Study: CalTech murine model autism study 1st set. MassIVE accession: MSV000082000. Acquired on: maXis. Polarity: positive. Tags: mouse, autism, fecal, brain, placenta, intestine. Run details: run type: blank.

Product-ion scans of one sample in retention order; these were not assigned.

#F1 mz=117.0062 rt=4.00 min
mz,intensity
74.9355,14
97.9940,19
98.0603,17
104.0356,30
107.0215,19
110.9707,23
117.0054,100

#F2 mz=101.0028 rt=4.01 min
mz,intensity
79.0191,15
81.0166,6
86.0053,7
87.8884,6
87.9977,7
88.0239,100
95.0104,12
96.9934,4
97.0294,35
101.0024,13

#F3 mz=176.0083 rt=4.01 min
mz,intensity
100.0789,3
107.0019,3
116.0065,14
125.0102,13
137.0005,7
138.0066,4
146.0063,100
148.0013,3
155.0165,5
166.0175,3

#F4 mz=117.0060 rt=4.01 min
mz,intensity
89.9403,27
90.9551,34
105.0208,30
114.0492,35
117.0074,100

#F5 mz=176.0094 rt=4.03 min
mz,intensity
95.0074,5
97.0999,5
116.0053,18
117.0027,6
134.9735,6
137.0042,10
145.9771,5
146.0060,100
147.0052,12
155.0191,6

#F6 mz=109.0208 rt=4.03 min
mz,intensity
85.9949,29
87.0020,100
89.9379,22
95.0090,50
95.0326,30
96.0117,90
98.0141,67
102.0069,17
107.0189,44

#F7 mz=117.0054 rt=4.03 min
mz,intensity
74.9361,9
98.1046,7
106.0016,11
107.0031,19
107.9924,20
111.9697,14
114.0246,14
117.0081,100

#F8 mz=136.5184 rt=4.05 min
mz,intensity
106.9985,15
114.9996,7
115.0398,7
116.0041,41
117.9593,4
119.0605,4
123.0404,11
123.9888,5
124.9874,7
125.0110,100

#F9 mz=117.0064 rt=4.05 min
mz,intensity
81.0182,21
97.9969,27
104.0145,31
106.0191,28
117.0057,100

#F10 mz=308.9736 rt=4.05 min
mz,intensity
152.9450,59
154.9824,19
170.9504,57
172.9541,28
180.0361,19
188.9663,39
230.9566,29
248.9680,100
250.9643,29
266.9799,22

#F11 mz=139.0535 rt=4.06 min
mz,intensity
79.0223,93
107.0025,7
116.0062,100
117.0039,9
118.0019,15
125.0108,77
126.0083,26
126.9928,9
129.0128,9
139.0551,11

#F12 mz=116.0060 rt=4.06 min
mz,intensity
91.9455,7
106.9991,7
116.0066,100

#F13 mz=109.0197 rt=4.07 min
mz,intensity
86.0079,13
87.0040,23
91.9491,16
91.9753,12
95.0086,10
96.0095,100
98.0131,12
104.0151,40
107.0165,20
109.0194,10

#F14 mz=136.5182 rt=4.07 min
mz,intensity
79.0188,13
97.9949,9
107.0840,7
116.0076,91
117.0019,16
118.0637,10
123.9919,7
124.9774,18
125.0106,100
133.9987,11

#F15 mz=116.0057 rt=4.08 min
mz,intensity
88.0777,19
98.9489,5
110.9576,5
116.0059,100

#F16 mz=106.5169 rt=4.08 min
mz,intensity
79.0232,100
86.0030,19
89.0255,42
92.0190,45
94.0121,52
95.0138,39
97.9859,41
102.0252,58

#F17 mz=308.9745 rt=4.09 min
mz,intensity
136.9753,19
154.9845,15
170.9547,22
188.9674,56
230.9542,12
232.9957,14
248.9684,100
266.9799,21
274.0869,12
292.0987,14

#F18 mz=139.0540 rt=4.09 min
mz,intensity
79.0221,100
80.0276,9
107.0027,14
109.0212,9
115.0255,10
116.0066,84
117.0059,14
124.0294,7
125.0109,68
136.0024,16

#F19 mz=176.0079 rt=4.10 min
mz,intensity
116.0048,18
125.0067,4
137.0036,5
138.0050,3
145.9782,4
146.0074,100
147.0036,15

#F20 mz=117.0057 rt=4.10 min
mz,intensity
88.0763,19
94.9444,12
95.0095,26
100.0799,27
112.9605,30
117.0042,100

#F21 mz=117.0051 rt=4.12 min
mz,intensity
89.0614,50
95.0087,64
99.9901,54
106.9988,74
109.0201,52
113.9668,50
117.0040,100

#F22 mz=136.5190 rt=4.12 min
mz,intensity
79.0224,31
91.0516,9
107.9848,14
108.0193,12
114.9875,8
116.0074,87
117.0031,10
125.0109,100
134.9779,12

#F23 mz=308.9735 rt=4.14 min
mz,intensity
152.9433,55
154.9473,27
170.9537,51
188.9632,24
230.9592,51
248.9675,100
250.9683,59
266.9828,44
274.0889,26
285.0719,59

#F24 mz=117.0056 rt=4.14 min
mz,intensity
79.0183,35
87.0030,37
88.0802,22
110.9636,20
117.0052,100

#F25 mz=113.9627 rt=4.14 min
mz,intensity
83.0612,48
90.9488,100
108.9539,77
113.9605,88

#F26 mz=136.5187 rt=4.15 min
mz,intensity
79.0232,24
81.0154,8
116.0061,45
117.0034,15
117.0230,11
117.9990,15
125.0091,100
126.0022,13
127.0053,11
133.9815,13

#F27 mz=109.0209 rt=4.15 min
mz,intensity
76.9976,28
77.9972,25
86.0076,32
87.0057,100
95.0112,30
98.0155,29
99.0121,29
104.0174,44
105.9949,28
109.0197,27

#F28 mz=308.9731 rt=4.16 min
mz,intensity
154.9815,20
170.9534,40
188.9673,41
190.9616,19
230.9565,19
248.9681,100
250.9665,17
274.0929,22
285.0784,27
293.2104,32

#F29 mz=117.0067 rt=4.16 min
mz,intensity
74.9302,15
87.0058,40
99.0465,19
100.0642,25
103.9971,28
104.0133,28
106.9939,62
107.9991,27
115.0052,22
117.0045,100

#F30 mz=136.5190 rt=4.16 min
mz,intensity
79.0261,16
95.0089,14
106.8966,16
107.0852,8
116.0060,100
118.1300,10
123.8414,8
125.0122,84
126.9922,18
134.0429,16
